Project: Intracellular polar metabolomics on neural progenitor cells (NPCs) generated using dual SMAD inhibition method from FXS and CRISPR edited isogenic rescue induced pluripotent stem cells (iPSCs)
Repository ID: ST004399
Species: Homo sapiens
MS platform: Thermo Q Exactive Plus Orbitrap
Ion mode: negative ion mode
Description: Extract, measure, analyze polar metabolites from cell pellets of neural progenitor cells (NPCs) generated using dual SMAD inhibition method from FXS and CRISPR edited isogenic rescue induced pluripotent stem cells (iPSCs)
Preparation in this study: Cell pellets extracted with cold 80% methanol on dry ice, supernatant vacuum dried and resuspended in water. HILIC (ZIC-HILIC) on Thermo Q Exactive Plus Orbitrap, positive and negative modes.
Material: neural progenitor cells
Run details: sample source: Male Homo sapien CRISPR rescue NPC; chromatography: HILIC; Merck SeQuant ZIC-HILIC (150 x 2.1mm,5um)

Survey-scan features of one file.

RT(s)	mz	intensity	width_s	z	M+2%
553	106.040	6.0e6	13	1	-
553	107.035	3.8e6	13	-	-
553	109.039	1.8e6	46	1	-
553	132.056	1.7e6	27	-	-
553	145.051	1.5e6	13	1	4
553	324.946	1.4e6	13	-	-
553	148.051	9.0e5	27	-	-
553	122.035	8.2e5	13	-	-
553	121.051	8.1e5	20	-	-
554	173.008	1.3e6	11	1	-
554	111.008	1.0e6	11	-	-
556	134.046	7.2e6	11	-	-
557	101.023	2.0e7	9	1	1
557	94.979	2.0e7	9	-	-
557	95.979	1.1e6	43	-	-
559	145.013	3.3e7	11	1	1
559	172.957	1.2e6	33	-	-
559	83.024	1.2e6	27	-	-
562	101.023	1.7e7	6	-	-
562	76.969	5.1e6	20	-	-
565	217.989	1.0e6	7	-	-
565	113.023	9.3e5	23	-	-
566	229.012	1.4e6	15	-	-
567	140.011	1.7e7	14	1	1
567	107.035	3.1e6	10	-	-
567	135.029	1.7e6	10	-	-
567	83.024	9.3e5	14	-	-
569	78.958	2.5e7	11	-	-
569	134.016	2.5e6	6	-	-
569	333.060	2.7e6	9	1	2
570	259.022	1.4e6	16	1	-
572	101.023	1.2e6	11	-	-
572	237.989	1.2e6	14	-	-
573	125.023	1.8e6	6	-	-
575	194.946	5.9e6	23	-	-
575	107.035	5.0e6	4	-	-
575	71.012	1.7e6	6	-	-
575	133.007	1.0e6	6	-	-
576	96.968	4.0e7	11	1	1
576	78.958	2.7e7	7	-	-
576	134.046	7.3e6	23	-	-
576	176.935	5.9e6	23	-	-
576	210.007	8.2e5	11	-	-
577	133.013	1.7e8	10	1	1
577	115.002	2.3e7	13	1	-
577	221.060	1.4e6	11	1	5
578	275.022	9.4e5	9	1	4
579	161.045	5.8e6	23	-	-
580	179.055	5.1e6	13	1	2
582	106.040	8.4e6	4	1	4
582	134.016	5.8e6	10	-	-
582	128.034	2.5e6	14	-	-
582	132.056	2.1e6	7	1	-
582	91.029	1.2e6	7	-	-
582	460.053	9.9e5	14	1	-
582	92.024	9.3e5	7	-	-
582	480.982	8.6e5	17	1	-
582	136.050	8.2e5	7	-	-
583	107.035	5.9e6	6	1	-
583	145.051	2.7e6	7	1	-
583	109.039	2.5e6	6	-	-
583	83.024	2.0e6	4	-	-
583	134.035	1.1e6	7	-	-
583	122.035	1.1e6	7	-	-
583	148.051	1.0e6	7	-	-
583	121.051	1.0e6	7	-	-
583	121.040	9.9e5	71	-	-
583	118.040	9.5e5	9	-	-
583	157.051	9.3e5	7	-	-
583	120.056	8.8e5	7	-	-
583	171.067	8.8e5	7	-	-
583	163.062	8.4e5	7	-	-
583	159.067	8.1e5	7	-	-
586	96.968	3.3e7	13	-	-
586	78.958	2.1e7	10	-	-
586	445.053	2.5e6	10	1	3
589	334.880	8.2e5	17	1	3
590	134.046	7.5e6	7	-	-
593	207.014	9.1e5	16	-	-
595	78.958	1.5e7	7	-	-
596	135.029	6.7e6	20	1	-
596	402.995	4.0e6	13	1	3
596	426.023	8.5e5	17	-	-
596	565.048	4.7e7	11	1	5
596	505.989	1.5e7	15	1	4
596	527.958	2.2e6	14	1	16
597	128.034	2.4e6	7	-	-
599	161.045	6.2e6	13	-	-
600	134.046	1.2e7	98	-	-
600	94.979	1.0e7	16	-	-
600	113.023	1.2e6	21	-	-
602	364.082	6.6e7	10	1	4
602	107.035	2.8e6	7	-	-
602	115.002	1.5e6	19	-	-
602	159.542	1.1e6	10	-	-
602	181.537	8.7e5	10	2	-
602	272.089	4.3e6	10	1	2
603	462.060	1.2e6	11	1	4
606	132.029	2.5e6	10	1	-
606	175.035	2.4e6	10	1	-
607	125.023	1.9e6	79	-	-
607	101.023	1.0e6	53	-	-
607	179.019	8.4e5	13	-	-
609	94.979	1.1e7	17	-	-
609	161.045	5.9e6	102	-	-
609	128.034	3.0e6	11	-	-
610	259.022	1.1e6	11	1	4
612	473.082	1.0e6	13	1	7
613	96.968	1.5e7	10	-	-
613	285.073	1.7e7	12	1	2
614	303.083	3.6e7	12	1	2
614	443.017	2.6e6	13	1	4
615	401.061	6.1e6	14	1	-
615	461.027	1.5e6	13	-	-
616	78.958	8.8e6	9	-	-
616	184.985	5.0e6	26	1	-
616	489.077	4.1e6	10	1	4
617	149.008	3.3e6	6	-	-
620	118.997	9.8e5	10	-	-
622	115.002	1.2e6	16	-	-
622	135.944	1.1e6	22	-	-
623	96.968	1.3e7	10	-	-
623	94.979	1.1e7	4	-	-
625	168.980	1.0e7	6	-	-
625	289.068	2.7e6	9	1	2
625	271.057	1.5e6	10	1	2
626	132.056	1.7e6	30	-	-
627	94.979	1.2e7	9	-	-
627	133.013	6.6e6	24	-	-
627	236.902	1.4e6	26	-	-
627	113.023	1.2e6	60	-	-
629	96.968	1.2e7	6	-	-
629	78.958	7.4e6	6	-	-
629	170.976	8.2e5	12	-	-
630	195.007	2.0e6	12	1	4
630	234.913	1.5e6	27	-	-
630	83.024	1.3e6	23	-	-
630	91.029	8.2e5	20	-	-
630	312.891	8.1e5	26	-	-
632	174.946	3.1e6	32	-	-
632	254.913	2.5e6	26	-	-
632	314.880	1.7e6	25	-	-
633	252.924	1.2e6	27	-	-
636	254.991	2.5e6	13	1	2
636	115.002	9.0e5	12	-	-
638	244.952	2.7e6	13	1	-
639	96.968	1.0e7	13	-	-
639	166.974	6.1e6	13	1	-
639	226.941	1.6e6	14	1	-
639	322.930	9.1e5	13	-	-
640	78.958	1.1e7	9	-	-
642	94.979	1.2e7	22	-	-
642	88.987	2.3e6	12	1	-
642	148.963	1.8e6	12	-	-
642	109.039	1.5e6	14	-	-
642	121.040	8.5e5	42	-	-
643	96.959	1.2e7	6	-	-
646	611.145	5.6e6	11	1	10
646	305.069	1.3e6	10	2	-
646	98.955	9.0e5	6	-	-
648	78.958	7.6e6	14	-	-
649	96.959	4.3e7	10	-	-
649	252.915	1.4e6	9	-	-
649	247.057	1.3e6	12	-	-
650	96.968	8.3e6	13	-	-
650	174.937	5.1e6	10	-	-
652	96.959	4.4e7	6	1	5
652	194.927	5.9e6	9	-	-
653	107.035	4.2e6	12	-	-
653	132.056	2.0e6	4	-	-
655	173.008	5.8e6	6	-	-
656	94.979	1.3e7	7	-	-
658	482.962	4.7e6	18	1	3
658	87.007	1.5e6	7	-	-
661	173.008	8.9e6	9	1	1
661	129.018	6.5e6	13	1	1
661	85.028	3.1e6	10	1	-
661	125.023	1.7e6	9	-	-
661	132.056	1.5e6	9	-	-
663	191.019	1.0e8	46	1	1
663	111.008	1.5e7	40	1	-
666	96.968	7.1e6	146	-	-
666	107.035	3.8e6	7	-	-
666	121.040	8.2e5	12	-	-
666	121.051	8.1e5	20	-	-
668	78.958	4.8e6	10	-	-
668	128.034	1.9e6	7	-	-
668	338.989	1.8e6	17	1	-
668	83.024	8.4e5	7	-	-
669	94.979	1.3e7	9	-	-
669	113.023	1.0e6	9	-	-
671	133.013	1.9e6	6	-	-
672	101.023	9.4e5	16	-	-
675	481.978	9.9e5	17	-	-
681	304.079	1.1e6	10	1	-
682	174.946	2.4e6	12	-	-
684	101.023	9.0e5	12	-	-
686	106.040	6.4e6	37	-	-
686	85.028	9.2e5	7	-	-
688	94.979	1.5e7	16	-	-
